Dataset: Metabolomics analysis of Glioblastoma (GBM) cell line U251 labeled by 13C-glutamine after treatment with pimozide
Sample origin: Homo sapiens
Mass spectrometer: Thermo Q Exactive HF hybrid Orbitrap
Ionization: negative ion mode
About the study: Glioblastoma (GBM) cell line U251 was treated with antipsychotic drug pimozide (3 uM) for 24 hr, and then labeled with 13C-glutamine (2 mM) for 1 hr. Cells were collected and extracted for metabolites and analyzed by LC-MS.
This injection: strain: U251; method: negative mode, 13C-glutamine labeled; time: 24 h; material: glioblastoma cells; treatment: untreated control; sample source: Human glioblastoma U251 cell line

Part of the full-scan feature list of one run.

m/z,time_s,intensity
336.691,394,5.7e6
482.558,394,5.0e6
480.561,394,4.1e6
410.623,394,3.8e6
484.556,394,3.4e6
404.632,394,3.0e6
558.489,394,2.3e6
554.494,394,1.9e6
332.697,395,1.6e7
184.832,395,1.6e7
258.764,395,1.4e7
334.694,395,1.3e7
330.699,395,8.6e6
118.931,395,8.0e6
406.629,395,6.5e6
262.758,395,2.7e6
556.491,395,2.7e6
108.902,395,1.4e8
110.899,395,1.1e8
112.896,395,2.2e7
182.834,395,1.4e7
186.829,395,6.4e6
318.720,396,1.8e6
316.723,396,2.3e6
225.019,396,3.8e6
129.994,396,3.8e6
227.016,396,3.7e6
131.991,396,2.7e6
70.946,396,2.1e6
168.858,396,2.0e6
166.861,396,1.9e6
80.975,397,2.6e6
268.800,398,2.2e6
92.928,398,9.8e7
94.925,398,7.0e7
96.922,398,1.2e7
152.884,398,7.0e6
150.887,398,7.0e6
154.881,398,2.4e6
210.842,398,2.1e6
